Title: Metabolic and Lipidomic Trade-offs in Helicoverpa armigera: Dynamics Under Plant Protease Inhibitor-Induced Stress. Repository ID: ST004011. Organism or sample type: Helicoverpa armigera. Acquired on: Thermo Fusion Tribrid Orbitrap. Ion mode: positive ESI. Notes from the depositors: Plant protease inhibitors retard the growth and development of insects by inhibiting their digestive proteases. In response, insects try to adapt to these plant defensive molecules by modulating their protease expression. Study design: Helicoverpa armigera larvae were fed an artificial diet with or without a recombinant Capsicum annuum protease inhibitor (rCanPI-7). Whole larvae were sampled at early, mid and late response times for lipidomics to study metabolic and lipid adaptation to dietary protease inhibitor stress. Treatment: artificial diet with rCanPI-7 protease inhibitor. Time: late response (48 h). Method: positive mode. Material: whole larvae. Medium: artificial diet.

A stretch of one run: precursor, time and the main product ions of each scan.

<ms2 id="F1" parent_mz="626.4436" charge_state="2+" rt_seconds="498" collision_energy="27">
<peak_mz>81.069 87.044 89.059 95.085 109.100 133.085 137.059 155.069 173.501 177.111 199.095 199.167 227.199 228.202 243.121 255.230 256.233 279.229 283.260 287.147 331.174 591.495</peak_mz>
<abundance>4 3 13 7 5 14 3 4 24 3 4 5 100 7 5 99 7 5 3 6 3 6</abundance>
</ms2>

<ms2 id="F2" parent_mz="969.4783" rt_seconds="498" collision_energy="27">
<peak_mz>171.137 198.973 199.168 227.199 228.202 255.230 256.233 278.938 283.261 284.265 296.948 337.271 461.200 479.214 553.246 615.203 633.213 969.482</peak_mz>
<abundance>10 9 7 100 35 5 3 31 11 5 15 43 12 5 4 15 32 5</abundance>
</ms2>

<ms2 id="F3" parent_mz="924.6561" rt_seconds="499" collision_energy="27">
<peak_mz>199.168 227.199 255.230 335.255 336.259 337.271 338.275</peak_mz>
<abundance>7 100 7 4 4 6 5</abundance>
</ms2>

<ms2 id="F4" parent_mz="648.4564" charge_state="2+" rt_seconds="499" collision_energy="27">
<peak_mz>87.043 89.059 95.085 109.101 111.043 133.085 133.100 147.079 155.069 173.500 177.111 199.095 199.168 227.199 228.202 243.121 255.230 256.234 283.261 287.147 331.173</peak_mz>
<abundance>3 14 6 6 4 18 18 5 4 8 5 4 8 99 5 5 100 7 9 6 4</abundance>
</ms2>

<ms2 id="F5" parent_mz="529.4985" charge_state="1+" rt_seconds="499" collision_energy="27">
<peak_mz>112.124 133.100 141.964 171.100 189.110 200.199 201.203 228.231 255.230 256.233 256.261 272.256 273.260 283.261 284.264 300.287 301.291 318.189 319.192 405.825 467.463 529.498</peak_mz>
<abundance>1 3 1 1 1 2 1 1 4 4 1 6 6 5 7 4 6 1 1 1 2 100</abundance>
</ms2>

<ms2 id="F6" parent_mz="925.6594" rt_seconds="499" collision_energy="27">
<peak_mz>81.069 95.085 227.199 228.202 337.271</peak_mz>
<abundance>3 4 12 4 100</abundance>
</ms2>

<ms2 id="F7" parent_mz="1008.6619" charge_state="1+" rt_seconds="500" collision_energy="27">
<peak_mz>219.172 321.131 322.134 377.193 378.196 406.316 415.172 416.176 470.185 472.239 487.193 488.196 526.247 528.299 600.322 601.325 636.249 637.250 654.261 655.263 692.309 693.312</peak_mz>
<abundance>47 71 62 61 70 51 77 97 56 46 86 92 54 62 63 53 100 83 58 62 53 68</abundance>
</ms2>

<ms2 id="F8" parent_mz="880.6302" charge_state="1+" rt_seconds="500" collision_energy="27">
<peak_mz>199.168 227.199 255.230</peak_mz>
<abundance>3 100 3</abundance>
</ms2>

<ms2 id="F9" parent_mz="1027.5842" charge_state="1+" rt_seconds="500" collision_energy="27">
<peak_mz>144.042 152.045 252.726 300.912 417.720 446.094 1027.583</peak_mz>
<abundance>9 10 10 8 10 11 100</abundance>
</ms2>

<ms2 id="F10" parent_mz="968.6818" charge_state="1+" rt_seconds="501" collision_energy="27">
<peak_mz>171.137 199.168 227.199 255.230 283.261 484.468</peak_mz>
<abundance>12 6 100 8 14 14</abundance>
</ms2>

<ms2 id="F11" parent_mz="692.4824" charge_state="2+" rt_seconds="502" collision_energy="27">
<peak_mz>87.043 89.059 109.100 133.085 155.069 171.137 173.498 177.110 184.072 199.168 226.950 227.199 228.202 243.120 249.896 255.230 256.234 283.260 311.292 331.173 375.200 406.760</peak_mz>
<abundance>5 20 5 17 5 15 29 5 26 11 10 100 8 6 6 84 6 7 19 6 6 6</abundance>
</ms2>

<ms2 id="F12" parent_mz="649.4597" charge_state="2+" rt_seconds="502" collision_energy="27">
<peak_mz>87.044 89.059 95.085 109.101 133.085 133.101 148.827 148.837 148.847 148.857 173.498 177.111 199.097 199.169 227.199 228.203 243.122 255.230 256.234 283.262 284.265 287.146</peak_mz>
<abundance>5 15 9 6 19 12 6 7 8 6 14 5 5 10 81 28 7 100 31 5 6 6</abundance>
</ms2>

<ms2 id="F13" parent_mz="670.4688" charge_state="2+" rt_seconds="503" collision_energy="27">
<peak_mz>87.044 89.059 95.049 95.085 111.043 133.085 155.069 171.137 173.502 177.111 199.169 227.199 243.122 255.230 256.235 283.262 287.148 311.293 333.203 578.169 670.470 1101.543</peak_mz>
<abundance>5 16 5 11 4 25 6 8 18 8 15 100 9 100 5 13 6 7 5 5 66 4</abundance>
</ms2>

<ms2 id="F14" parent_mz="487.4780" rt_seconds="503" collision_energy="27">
<peak_mz>133.100 134.104 135.107 255.230 256.233 256.262 257.236 257.265 258.239 258.268 259.271 275.276 276.279 487.479</peak_mz>
<abundance>3 2 1 4 11 6 11 15 6 14 6 1 1 100</abundance>
</ms2>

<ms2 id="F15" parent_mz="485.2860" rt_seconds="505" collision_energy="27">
<peak_mz>133.100 255.230 256.234 256.262 257.265 274.272 275.276</peak_mz>
<abundance>15 73 78 86 100 3 4</abundance>
</ms2>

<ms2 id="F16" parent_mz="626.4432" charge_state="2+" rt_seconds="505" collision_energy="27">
<peak_mz>81.069 89.059 95.085 109.100 111.043 133.085 173.500 177.111 199.168 226.949 227.199 228.202 243.122 255.230 256.233 279.229 283.173 283.261 287.147 573.481 591.494 626.436</peak_mz>
<abundance>4 12 7 6 4 13 27 5 7 3 92 4 5 100 6 8 3 7 8 4 7 9</abundance>
</ms2>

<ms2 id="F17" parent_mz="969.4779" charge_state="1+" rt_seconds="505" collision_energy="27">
<peak_mz>171.137 189.017 198.972 199.167 227.199 228.202 278.939 283.261 284.266 296.949 337.271 406.828 461.201 479.211 484.469 485.472 553.246 615.201 633.213 687.061 917.892 969.479</peak_mz>
<abundance>11 5 23 8 90 36 73 11 6 31 100 6 30 11 10 15 9 32 91 6 5 17</abundance>
</ms2>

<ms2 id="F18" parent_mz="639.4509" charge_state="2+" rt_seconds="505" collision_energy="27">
<peak_mz>81.069 89.059 95.085 109.100 111.043 133.085 173.500 199.168 227.199 228.203 255.230 256.233 277.214 278.218 279.229 283.261 295.224 357.198 358.202 359.215 361.230 639.452</peak_mz>
<abundance>3 6 5 3 3 5 11 4 82 4 75 6 5 5 4 4 2 5 5 12 5 100</abundance>
</ms2>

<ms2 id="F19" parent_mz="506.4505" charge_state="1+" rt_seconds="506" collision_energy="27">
<peak_mz>207.100 228.231 256.262 377.185 433.246 489.309 506.451</peak_mz>
<abundance>2 4 72 7 6 3 100</abundance>
</ms2>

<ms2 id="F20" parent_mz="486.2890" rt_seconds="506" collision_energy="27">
<peak_mz>133.100 134.104 228.230 229.234 230.237 255.230 256.234 256.261 257.237 257.265 258.268 275.276 284.265 285.268</peak_mz>
<abundance>23 11 5 8 4 39 82 56 49 100 55 3 8 4</abundance>
</ms2>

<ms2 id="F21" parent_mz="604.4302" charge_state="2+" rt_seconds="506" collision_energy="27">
<peak_mz>87.043 89.059 95.085 109.100 111.043 133.085 148.839 148.850 155.069 173.502 177.111 199.167 227.199 228.202 243.122 255.230 279.230 283.262 293.246 569.452 814.960 1173.242</peak_mz>
<abundance>7 10 8 9 5 17 10 8 4 12 8 6 96 5 5 100 6 5 5 10 4 4</abundance>
</ms2>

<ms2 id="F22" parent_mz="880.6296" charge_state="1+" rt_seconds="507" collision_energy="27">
<peak_mz>171.137 199.168 227.199 255.230 283.261</peak_mz>
<abundance>3 5 100 7 3</abundance>
</ms2>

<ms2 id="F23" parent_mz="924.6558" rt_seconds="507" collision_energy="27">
<peak_mz>95.085 171.137 199.168 227.199 255.230 283.261 335.255 336.259 337.271 338.275</peak_mz>
<abundance>3 11 7 100 8 12 11 10 20 11</abundance>
</ms2>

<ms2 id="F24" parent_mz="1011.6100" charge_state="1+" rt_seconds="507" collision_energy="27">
<peak_mz>107.056 112.985 220.968 251.252 478.988 887.697 1011.609</peak_mz>
<abundance>2 3 3 3 3 3 100</abundance>
</ms2>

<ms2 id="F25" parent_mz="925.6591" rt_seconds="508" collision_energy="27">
<peak_mz>81.069 95.085 227.199 337.271</peak_mz>
<abundance>3 4 3 100</abundance>
</ms2>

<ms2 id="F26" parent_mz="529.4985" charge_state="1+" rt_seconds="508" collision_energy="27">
<peak_mz>129.948 148.829 148.838 148.848 148.856 148.864 244.225 245.229 255.231 256.233 272.256 273.260 283.261 284.265 300.287 301.291 311.292 312.295 329.376 467.463 478.477 529.498</peak_mz>
<abundance>1 2 2 3 2 1 7 4 2 3 3 3 2 3 3 3 5 7 1 2 1 100</abundance>
</ms2>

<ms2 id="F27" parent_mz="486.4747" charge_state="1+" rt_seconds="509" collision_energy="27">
<peak_mz>133.100 134.104 228.231 229.234 230.237 255.230 256.234 256.262 257.237 257.265 258.268 283.261 284.265 285.268 486.476</peak_mz>
<abundance>2 1 6 8 3 4 8 6 5 10 6 3 7 5 100</abundance>
</ms2>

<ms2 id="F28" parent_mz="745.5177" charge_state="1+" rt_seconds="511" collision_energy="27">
<peak_mz>184.072 321.238 465.279 467.294 745.517</peak_mz>
<abundance>3 1 2 1 100</abundance>
</ms2>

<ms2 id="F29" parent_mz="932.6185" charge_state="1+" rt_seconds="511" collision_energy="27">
<peak_mz>203.105 259.167</peak_mz>
<abundance>4 100</abundance>
</ms2>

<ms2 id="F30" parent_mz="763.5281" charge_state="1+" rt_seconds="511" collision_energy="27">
<peak_mz>84.835 84.838 173.501 184.072 337.233 763.528</peak_mz>
<abundance>3 1 3 1 1 100</abundance>
</ms2>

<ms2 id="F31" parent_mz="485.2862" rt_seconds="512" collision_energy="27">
<peak_mz>133.100 228.231 229.234 255.230 256.234 256.262 257.265 283.261 284.265</peak_mz>
<abundance>26 100 82 63 69 78 87 65 89</abundance>
</ms2>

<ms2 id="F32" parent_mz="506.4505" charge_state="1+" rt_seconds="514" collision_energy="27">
<peak_mz>228.230 256.262 377.185 433.248 489.309 506.451</peak_mz>
<abundance>42 32 9 6 2 100</abundance>
</ms2>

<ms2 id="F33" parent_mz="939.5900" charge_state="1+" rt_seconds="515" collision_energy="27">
<peak_mz>661.403 939.589</peak_mz>
<abundance>1 100</abundance>
</ms2>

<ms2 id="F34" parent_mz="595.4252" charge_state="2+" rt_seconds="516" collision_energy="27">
<peak_mz>89.059 95.085 133.085 199.168 227.199 228.202 255.230 256.233 277.214 279.230 283.261 315.190 595.429</peak_mz>
<abundance>4 4 6 5 100 5 100 5 3 13 6 5 3</abundance>
</ms2>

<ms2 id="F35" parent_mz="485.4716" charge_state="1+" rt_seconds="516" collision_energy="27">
<peak_mz>133.100 228.231 229.234 255.230 256.234 256.262 257.265 283.261 284.265 485.473</peak_mz>
<abundance>3 14 11 6 7 8 9 8 12 100</abundance>
</ms2>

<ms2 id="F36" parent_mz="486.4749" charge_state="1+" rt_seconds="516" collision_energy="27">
<peak_mz>133.100 134.104 228.231 229.234 230.237 255.230 256.234 256.261 257.237 257.265 258.268 283.261 284.264 285.267 486.476</peak_mz>
<abundance>3 2 8 11 5 3 5 4 4 7 4 4 9 7 100</abundance>
</ms2>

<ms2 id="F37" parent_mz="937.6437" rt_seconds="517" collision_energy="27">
<peak_mz>415.172 416.175 417.178 418.181 471.234 472.238 473.240 474.243 527.297 528.300 529.303 530.306 564.227 565.230 566.232 583.241 621.292 622.295 677.355 678.357 733.417 734.420</peak_mz>
<abundance>47 100 83 31 27 74 75 32 26 66 88 48 29 45 29 34 29 26 29 32 20 35</abundance>
</ms2>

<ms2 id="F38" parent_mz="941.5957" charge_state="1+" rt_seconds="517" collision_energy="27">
<peak_mz>335.255 336.259 337.271 338.274 407.087 663.412 941.595</peak_mz>
<abundance>1 1 2 2 1 1 100</abundance>
</ms2>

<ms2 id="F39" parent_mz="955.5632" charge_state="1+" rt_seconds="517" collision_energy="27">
<peak_mz>78.875 150.933 154.844 171.137 174.206 179.157 229.102 230.976 249.086 469.263 478.044 751.516 837.760 863.432 910.943 955.563</peak_mz>
<abundance>1 1 1 1 1 1 1 1 1 1 1 10 1 1 1 100</abundance>
</ms2>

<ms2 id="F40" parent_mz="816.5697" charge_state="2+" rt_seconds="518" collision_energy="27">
<peak_mz>184.072 227.199 283.261 782.564</peak_mz>
<abundance>100 3 4 5</abundance>
</ms2>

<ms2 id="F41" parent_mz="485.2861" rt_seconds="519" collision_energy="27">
<peak_mz>88.075 133.100 200.200 201.203 228.231 229.234 246.241 255.230 256.234 256.262 257.265 283.261 284.264 311.292 312.296</peak_mz>
<abundance>4 40 13 9 100 84 4 43 45 52 57 61 90 7 12</abundance>
</ms2>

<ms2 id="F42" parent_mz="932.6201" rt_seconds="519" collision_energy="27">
<peak_mz>203.105 259.167</peak_mz>
<abundance>4 100</abundance>
</ms2>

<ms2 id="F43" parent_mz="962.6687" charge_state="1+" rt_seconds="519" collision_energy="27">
<peak_mz>227.199 293.113 296.919 313.335 326.170 341.117 406.780 406.813 415.173 464.010 471.234 527.298 563.227 731.406 855.559 933.726 940.402 955.580</peak_mz>
<abundance>83 34 40 37 44 34 42 54 100 39 60 42 65 46 45 38 35 39</abundance>
</ms2>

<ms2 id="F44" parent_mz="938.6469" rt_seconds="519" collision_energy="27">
<peak_mz>335.255 416.176 417.178 418.180 471.235 472.238 473.240 474.244 475.246 528.301 529.302 530.305 531.311 565.232 566.232 583.242 584.244 621.294 622.295 678.360 734.421 735.425</peak_mz>
<abundance>40 87 100 70 32 46 78 73 38 48 77 99 38 41 64 30 53 36 31 30 43 31</abundance>
</ms2>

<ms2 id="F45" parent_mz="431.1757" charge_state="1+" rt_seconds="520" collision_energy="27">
<peak_mz>431.107 431.122 431.176 431.246</peak_mz>
<abundance>1 1 100 1</abundance>
</ms2>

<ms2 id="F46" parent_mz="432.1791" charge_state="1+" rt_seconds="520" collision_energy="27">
<peak_mz>432.110 432.123 432.179 432.234 432.249</peak_mz>
<abundance>1 1 100 1 1</abundance>
</ms2>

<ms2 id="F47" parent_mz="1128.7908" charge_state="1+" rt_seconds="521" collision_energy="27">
<peak_mz>199.168 227.199 255.230</peak_mz>
<abundance>4 100 99</abundance>
</ms2>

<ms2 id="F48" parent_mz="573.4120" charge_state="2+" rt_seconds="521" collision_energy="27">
<peak_mz>89.059 95.085 133.085 173.496 199.168 227.199 228.202 255.230 256.233 283.261</peak_mz>
<abundance>4 3 7 4 3 100 6 100 5 3</abundance>
</ms2>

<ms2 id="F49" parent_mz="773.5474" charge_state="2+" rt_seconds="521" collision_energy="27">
<peak_mz>89.059 133.085 184.072 185.076 227.199 228.202 255.230 256.234 283.261 284.264 773.548</peak_mz>
<abundance>5 4 100 13 13 4 13 4 12 4 31</abundance>
</ms2>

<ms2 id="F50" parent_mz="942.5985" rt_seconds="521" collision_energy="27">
<peak_mz>337.271 942.599</peak_mz>
<abundance>100 8</abundance>
</ms2>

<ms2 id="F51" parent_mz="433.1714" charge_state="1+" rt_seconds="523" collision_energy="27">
<peak_mz>433.106 433.176 433.247</peak_mz>
<abundance>1 100 1</abundance>
</ms2>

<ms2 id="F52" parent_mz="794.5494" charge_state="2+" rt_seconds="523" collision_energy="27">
<peak_mz>87.043 89.059 95.085 109.100 133.085 173.499 177.111 184.072 227.199 228.202 255.230 256.233 283.261 284.265 287.147 331.173 419.225 611.461 726.505 735.453</peak_mz>
<abundance>3 21 3 4 26 10 8 24 100 8 64 5 99 6 3 4 4 33 8 32</abundance>
</ms2>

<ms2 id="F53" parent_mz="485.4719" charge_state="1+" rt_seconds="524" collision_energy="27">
<peak_mz>133.100 200.200 201.203 228.231 229.234 255.230 256.234 256.262 257.265 283.261 284.265 311.292 312.296 485.473</peak_mz>
<abundance>3 12 8 6 6 3 4 4 5 4 6 6 11 100</abundance>
</ms2>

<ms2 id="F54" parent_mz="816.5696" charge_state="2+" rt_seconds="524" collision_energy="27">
<peak_mz>184.072 227.199 283.261 782.564</peak_mz>
<abundance>100 4 4 4</abundance>
</ms2>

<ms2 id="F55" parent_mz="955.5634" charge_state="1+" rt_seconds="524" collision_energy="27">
<peak_mz>241.997 401.110 407.341 407.438 407.471 694.251 751.517 773.299 800.444 853.917 955.563</peak_mz>
<abundance>2 2 1 2 3 2 13 2 2 2 100</abundance>
</ms2>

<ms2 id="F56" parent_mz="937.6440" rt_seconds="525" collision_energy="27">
<peak_mz>415.172 416.176 417.179 471.234 472.237 473.240 474.242 527.295 528.299 529.303 530.305 564.228 565.229 566.233 583.242 584.245 621.292 622.297 677.356 678.359 733.419 734.421</peak_mz>
<abundance>61 94 86 33 79 77 36 35 71 100 68 33 58 38 30 27 33 27 37 43 31 39</abundance>
</ms2>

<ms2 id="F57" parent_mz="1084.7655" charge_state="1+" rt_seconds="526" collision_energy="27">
<peak_mz>227.199 255.230</peak_mz>
<abundance>100 98</abundance>
</ms2>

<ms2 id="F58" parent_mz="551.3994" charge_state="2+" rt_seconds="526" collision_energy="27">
<peak_mz>81.069 89.059 95.085 97.101 109.101 133.085 173.498 177.126 189.111 227.199 228.202 239.235 255.230 256.234 277.214 295.224</peak_mz>
<abundance>5 3 7 3 6 4 4 5 3 94 5 5 100 5 25 15</abundance>
</ms2>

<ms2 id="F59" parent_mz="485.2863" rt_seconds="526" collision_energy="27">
<peak_mz>88.075 102.091 133.100 200.200 201.203 218.210 228.231 229.234 255.230 256.234 256.262 257.265 283.261 284.264 311.292 312.296</peak_mz>
<abundance>4 4 52 100 64 4 43 35 27 29 32 36 27 36 48 90</abundance>
</ms2>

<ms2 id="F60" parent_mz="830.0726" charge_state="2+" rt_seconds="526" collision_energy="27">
<peak_mz>89.059 133.085 171.137 173.501 177.111 184.072 199.168 227.199 228.202 255.230 309.277</peak_mz>
<abundance>9 11 35 10 4 5 8 100 12 4 16</abundance>
</ms2>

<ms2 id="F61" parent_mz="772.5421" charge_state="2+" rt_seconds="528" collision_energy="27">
<peak_mz>89.059 133.085 184.072 227.199 255.230 283.261 772.544</peak_mz>
<abundance>4 5 100 19 13 20 24</abundance>
</ms2>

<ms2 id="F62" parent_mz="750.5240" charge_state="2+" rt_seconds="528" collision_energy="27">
<peak_mz>87.044 89.059 95.049 95.085 111.044 133.085 155.069 173.496 173.505 177.111 184.072 227.199 228.202 243.121 255.230 256.234 283.261 284.264 287.147 331.172</peak_mz>
<abundance>7 21 4 5 3 28 4 8 6 7 5 100 7 6 81 5 94 7 5 5</abundance>
</ms2>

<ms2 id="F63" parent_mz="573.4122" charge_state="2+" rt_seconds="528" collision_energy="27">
<peak_mz>89.059 95.085 133.085 173.499 177.111 199.168 227.199 228.202 255.230 256.233 283.261</peak_mz>
<abundance>5 3 6 14 4 14 94 5 100 6 11</abundance>
</ms2>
